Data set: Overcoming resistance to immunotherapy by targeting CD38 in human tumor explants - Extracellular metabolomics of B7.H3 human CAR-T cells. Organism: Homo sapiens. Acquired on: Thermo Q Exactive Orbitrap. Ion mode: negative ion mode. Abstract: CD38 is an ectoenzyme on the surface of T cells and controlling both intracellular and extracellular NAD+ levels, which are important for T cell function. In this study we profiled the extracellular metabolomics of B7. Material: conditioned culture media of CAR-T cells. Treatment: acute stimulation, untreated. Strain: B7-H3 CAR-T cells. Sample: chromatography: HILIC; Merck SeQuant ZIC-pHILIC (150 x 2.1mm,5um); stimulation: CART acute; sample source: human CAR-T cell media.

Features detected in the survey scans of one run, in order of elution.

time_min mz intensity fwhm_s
4.43 136.051 3.4e5 14
4.43 351.076 2.7e5 24
4.45 288.108 2.3e6 20
4.45 277.017 1.3e6 9
4.45 408.105 6.6e5 15
4.45 296.100 5.2e5 17
4.45 307.088 4.3e5 32
4.45 215.056 3.3e5 29
4.47 73.029 2.4e6 5
4.47 76.970 1.6e6 151
4.47 307.126 1.1e6 17
4.47 228.138 5.0e5 29
4.47 725.194 4.9e5 41
4.47 389.058 4.3e5 39
4.47 172.061 4.1e5 30
4.47 465.180 3.3e5 38
4.47 215.067 3.2e5 36
4.47 96.009 3.1e5 17
4.47 369.045 2.5e5 8
4.49 86.024 3.2e5 31
4.49 353.097 3.1e5 25
4.51 188.062 6.4e5 41
4.51 231.141 3.4e5 46
4.51 229.082 2.8e5 20
4.51 307.082 2.7e5 15
4.51 259.119 2.6e5 45
4.53 157.087 4.5e5 37
4.53 263.097 3.3e5 53
4.55 543.109 9.6e5 14
4.55 211.024 6.5e5 13
4.55 155.082 4.6e5 14
4.55 164.057 3.3e5 30
4.57 143.976 5.1e5 22
4.57 146.082 3.6e5 38
4.57 199.072 2.8e5 17
4.57 479.159 2.7e5 31
4.57 112.055 2.6e5 7
4.58 106.041 1.5e6 48
4.58 232.924 1.2e6 5
4.58 329.093 9.1e5 55
4.58 132.056 8.8e5 6
4.58 145.052 7.9e5 5
4.58 154.947 7.6e5 9
4.58 112.040 7.4e5 47
4.58 353.049 6.8e5 6
4.58 144.103 6.5e5 17
4.58 121.052 6.4e5 5
4.58 171.067 5.8e5 5
4.58 202.072 5.3e5 33
4.58 118.041 4.7e5 8
4.58 395.065 3.9e5 28
4.58 159.067 3.3e5 7
4.58 175.061 3.1e5 14
4.58 349.077 3.0e5 29
4.58 186.077 2.8e5 30
4.58 147.067 2.5e5 11
4.60 240.085 3.7e5 36
4.60 132.012 3.6e5 29
4.60 139.003 2.5e5 36
4.60 333.062 2.5e5 16
4.62 113.048 4.8e5 15
4.62 506.150 2.7e5 18
4.64 110.975 2.8e6 7
4.64 115.070 1.2e6 14
4.64 115.003 1.1e6 25
4.64 145.014 1.1e6 22
4.64 391.014 5.2e5 22
4.66 243.051 2.4e6 26
4.66 269.030 5.5e5 26
4.66 443.063 4.7e5 13
4.66 219.050 3.1e5 39
4.68 151.003 8.6e5 10
4.68 232.924 7.9e5 6
4.68 327.127 7.4e5 29
4.68 99.008 6.3e5 25
4.68 244.083 6.1e5 38
4.68 315.035 5.7e5 23
4.68 225.040 4.0e5 25
4.68 240.051 2.9e5 33
4.68 433.062 2.6e5 14
4.68 110.036 2.5e5 28
4.70 509.077 1.5e6 22
4.70 236.092 1.1e6 33
4.70 227.019 1.0e6 26
4.70 499.138 4.8e5 18
4.70 177.040 3.5e5 34
4.72 85.029 1.1e6 22
4.72 399.023 9.3e5 16
4.72 477.051 6.6e5 21
4.72 309.022 3.8e5 20
4.74 189.003 1.0e6 39
4.74 210.040 8.4e5 18
4.74 176.028 7.8e5 25
4.74 463.084 7.0e5 17
4.74 169.014 6.9e5 29
4.74 228.138 3.3e5 20
4.74 155.002 3.2e5 17
4.76 628.182 4.1e5 24
4.78 117.019 1.1e6 34
4.78 307.097 9.9e5 56
4.78 174.055 3.5e5 15
4.79 244.099 3.3e5 30
4.79 571.215 2.9e5 36
4.79 71.019 2.7e5 26
4.81 221.030 1.0e6 31
4.81 151.003 6.6e5 14
4.81 312.108 5.2e5 13
4.81 307.135 5.0e5 54
4.83 117.055 7.3e5 22
4.83 258.076 7.3e5 18
4.83 164.081 6.8e5 17
4.83 343.088 2.7e5 22
4.85 221.066 1.3e6 36
4.85 478.066 1.1e6 23
4.85 570.212 1.0e6 33
4.85 573.139 7.6e5 33
4.85 322.076 7.0e5 39
4.85 217.035 6.8e5 49
4.85 233.092 6.2e5 28
4.87 101.024 2.1e6 18
4.87 454.065 1.6e6 20
4.87 265.074 9.1e5 34
4.87 125.024 8.7e5 28
4.87 165.068 8.5e5 16
4.87 541.112 8.5e5 38
4.87 615.233 6.9e5 25
4.87 190.087 5.9e5 23
4.87 273.072 5.9e5 41
4.87 306.057 5.2e5 13
4.87 150.056 4.9e5 25
4.87 258.007 4.9e5 14
4.87 253.074 4.6e5 16
4.87 83.014 4.5e5 18
4.87 279.038 4.0e5 10
4.87 465.099 3.7e5 9
4.87 350.036 3.6e5 26
4.87 76.779 3.3e5 56
4.87 78.137 2.8e5 20
4.87 451.026 2.7e5 24
4.87 139.975 2.6e5 122
4.89 173.095 1.6e6 16
4.89 408.140 1.2e6 14
4.89 167.021 9.4e5 30
4.89 546.153 7.5e5 16
4.89 265.043 7.4e5 18
4.89 294.178 5.8e5 233
4.89 158.061 4.7e5 17
4.89 153.019 3.9e5 38
4.89 161.009 3.7e5 26
4.89 409.128 3.6e5 16
4.89 305.096 3.4e5 39
4.89 312.094 3.3e5 29
4.89 128.054 3.0e5 44
4.89 143.035 2.6e5 22
4.91 164.077 1.5e6 13
4.91 192.048 1.1e6 18
4.91 204.063 9.6e5 16
4.91 164.015 3.7e5 11
4.91 659.221 3.2e5 23
4.93 393.112 2.2e6 28
4.93 164.065 1.8e6 14
4.93 542.126 1.6e6 22
4.93 171.029 7.6e5 31
4.93 323.106 6.9e5 49
4.93 156.075 5.8e5 17
4.93 141.019 5.8e5 36
4.95 173.045 1.8e6 25
4.95 310.110 1.3e6 57
4.95 244.065 9.7e5 16
4.95 410.087 8.6e5 16
4.95 434.087 8.3e5 16
4.95 266.118 6.4e5 21
4.95 197.009 5.6e5 21
4.95 307.088 4.7e5 20
4.95 706.214 4.3e5 20
4.95 323.139 3.6e5 21
4.95 525.065 2.9e5 29
4.95 281.150 2.7e5 29
4.95 547.156 2.6e5 15
4.97 188.056 5.8e5 52
4.97 745.223 4.5e5 16
4.97 317.050 3.4e5 25
4.97 164.129 2.8e5 7
4.99 518.126 2.0e6 23
4.99 258.061 1.7e6 33
5.01 168.013 9.4e5 32
5.02 245.077 1.7e6 18
5.02 208.061 4.3e5 36
5.02 172.097 3.2e5 62
5.02 185.056 2.9e5 41
5.04 644.250 9.1e5 24
5.04 381.042 2.9e5 26
5.06 112.040 2.0e6 36
5.06 188.986 1.1e6 24
5.06 173.009 9.7e5 28
5.06 169.061 6.2e5 44
5.06 525.117 3.3e5 20
5.08 135.045 2.7e5 40
5.10 132.996 1.6e6 5
5.10 228.051 4.3e5 65
5.10 192.013 4.2e5 37
5.10 135.066 3.2e5 15
5.10 147.066 3.1e5 8
5.12 277.056 3.4e5 54
5.12 330.063 2.8e5 47
5.14 162.056 3.5e5 85
5.14 145.070 2.5e5 38
5.16 353.049 1.3e6 8
5.16 182.045 5.7e5 24
5.18 135.056 1.4e6 9
5.18 210.973 9.1e5 15
5.18 153.067 8.6e5 23
5.18 435.063 6.7e5 15
5.18 132.056 4.6e5 7
5.18 91.028 4.3e5 13
5.18 131.036 3.9e5 14
5.18 232.118 3.3e5 37
5.18 289.103 3.2e5 9
5.18 645.253 3.0e5 26
5.18 125.900 2.9e5 8
5.20 98.024 1.2e6 61
5.20 196.028 8.1e5 36
5.20 175.047 7.4e5 11
5.20 82.954 6.6e5 15
5.20 192.066 5.4e5 26
5.20 317.068 4.3e5 15
5.20 244.118 3.7e5 42
5.20 84.951 3.2e5 16
5.20 172.987 3.0e5 13
5.20 211.072 3.0e5 38
5.20 197.056 2.9e5 40
5.20 285.024 2.7e5 26
5.22 100.040 7.1e5 21
5.22 367.081 6.8e5 11
5.22 91.064 3.4e5 8
5.25 157.013 2.7e6 15
5.25 190.076 1.3e6 14
5.25 195.013 7.2e5 23
5.25 391.081 6.3e5 13
5.25 136.028 4.2e5 16
5.25 96.969 3.4e5 83
5.25 231.044 3.3e5 38
5.25 189.021 3.1e5 14
5.25 225.043 2.8e5 7
5.25 371.002 2.7e5 16
5.27 552.164 1.0e6 14
5.27 293.051 9.6e5 16
5.27 133.995 7.5e5 13
5.27 121.029 7.0e5 82
5.27 75.008 6.5e5 21
5.27 209.083 3.0e5 10
5.27 197.005 3.0e5 14
5.27 284.017 2.8e5 13
5.27 181.061 2.6e5 34
5.29 91.037 2.5e6 9
5.29 72.993 1.0e6 17
5.29 91.063 8.3e5 11
5.29 91.016 6.2e5 16
5.29 230.066 5.5e5 46
5.29 91.045 3.9e5 13
5.29 392.173 3.1e5 15
5.29 119.040 2.7e5 9
5.31 91.043 1.9e6 6
5.31 132.056 6.9e5 6
5.31 121.052 6.6e5 5
5.31 148.051 6.0e5 8
5.31 288.950 5.6e5 9
5.31 171.067 5.4e5 3
5.31 163.062 4.0e5 8
5.31 92.046 3.2e5 7
5.31 165.067 3.0e5 15
5.31 186.078 2.7e5 16
5.31 152.010 2.6e5 9
5.31 124.051 2.6e5 34
5.33 241.035 5.1e5 45
5.33 281.083 3.1e5 20
5.33 133.050 2.8e5 17
5.33 226.083 2.8e5 15
5.33 116.035 2.6e5 7
5.33 125.900 2.5e5 20
5.35 161.045 4.6e5 23
5.35 103.999 4.2e5 127
5.35 88.040 4.1e5 41
5.35 344.062 2.6e5 7
5.37 91.044 1.4e6 11
5.37 404.100 2.5e5 20
5.39 171.077 2.9e6 16
5.39 110.024 1.4e6 55
5.39 247.062 5.7e5 13
5.39 137.024 5.0e5 36
5.39 263.051 4.4e5 17
5.39 140.035 3.9e5 59
5.41 216.087 1.7e6 45
5.41 448.162 6.7e5 13
5.41 288.107 4.7e5 13
5.41 289.056 3.6e5 33
5.41 329.051 2.7e5 54
5.43 130.096 8.4e5 16
5.43 199.024 8.3e5 96
5.43 183.006 8.3e5 10
5.43 130.077 8.1e5 8
5.43 99.008 6.0e5 9
5.43 185.093 5.6e5 15
5.43 152.035 5.4e5 15
5.43 301.072 5.4e5 10
5.43 190.050 4.7e5 22
5.43 347.042 4.7e5 11
5.43 236.032 3.6e5 5
5.43 200.092 3.4e5 56
5.43 132.867 3.2e5 25
5.43 214.108 3.0e5 18
5.43 230.120 3.0e5 9
5.43 210.025 2.9e5 11
5.43 96.984 2.8e5 32
5.43 161.009 2.7e5 9
5.43 185.003 2.5e5 13
5.45 146.045 2.8e6 53
5.45 302.056 2.8e6 9
5.45 237.124 2.3e6 93
5.45 302.068 1.8e6 11
5.45 278.124 1.5e6 11
5.45 142.051 1.4e6 48
5.45 257.030 1.2e6 34
5.45 130.047 9.5e5 7
5.45 247.045 8.6e5 45
5.45 144.030 7.2e5 64
5.45 123.902 6.7e5 86
5.45 165.040 6.1e5 44
5.45 337.073 2.6e5 8
5.46 250.007 9.1e5 13
5.46 183.029 4.5e5 21
5.46 218.066 4.1e5 18
5.46 215.082 4.1e5 11
5.46 236.105 4.0e5 143
5.46 180.103 3.8e5 24
5.46 199.072 3.6e5 28
5.46 256.093 3.2e5 14
5.46 507.202 3.1e5 26
5.46 356.079 3.1e5 8
5.46 265.057 2.9e5 23
5.46 84.045 2.8e5 55
5.48 130.080 1.8e6 6
5.48 328.980 1.6e6 13
5.48 170.079 1.1e6 16
5.48 130.102 8.9e5 14
5.48 360.065 7.2e5 23
5.48 150.023 4.3e5 38
5.48 327.984 4.2e5 10
5.48 237.061 4.0e5 11
5.48 321.063 3.6e5 8
5.48 250.019 3.0e5 21
5.48 256.045 2.9e5 32
5.48 299.040 2.7e5 45
5.50 172.957 2.9e6 17
5.50 131.084 2.8e6 17
5.50 217.052 1.8e6 8
5.50 103.015 1.4e6 13
5.50 353.048 1.2e6 6
5.50 158.082 8.3e5 21
5.50 189.064 7.7e5 11
5.50 232.924 7.4e5 7
5.50 194.905 6.8e5 29
5.50 139.051 5.7e5 49
5.50 291.052 4.6e5 7
5.50 216.056 4.5e5 11
5.50 188.092 4.1e5 19
5.50 225.051 4.0e5 34
5.50 277.140 3.3e5 9
5.50 317.101 3.3e5 14
5.50 276.043 3.3e5 13
5.50 173.957 3.1e5 19
5.50 155.046 3.0e5 72
5.50 276.931 3.0e5 7
5.50 213.040 3.0e5 32
5.50 351.019 2.6e5 28
5.50 113.035 2.6e5 31
5.52 390.157 9.2e5 9
5.52 173.026 4.2e5 14
5.52 226.075 3.4e5 10
5.52 396.113 2.5e5 37
5.54 229.082 1.4e6 22
5.54 463.072 4.8e5 31
5.54 169.098 4.8e5 60
5.54 80.012 4.1e5 237
5.54 327.996 3.6e5 23
5.54 293.996 3.3e5 21
5.54 207.077 3.1e5 22
5.54 357.046 3.1e5 33
5.54 156.066 2.8e5 65
5.54 273.061 2.8e5 15
5.54 264.026 2.7e5 14
5.56 130.071 7.8e5 9
5.56 136.101 7.6e5 17
5.56 463.035 7.6e5 26
5.56 89.014 3.9e5 21
5.56 74.024 2.8e5 38
5.58 244.063 2.7e6 41
5.58 283.163 9.5e5 15
5.58 366.963 7.2e5 9
5.58 243.066 5.7e5 41
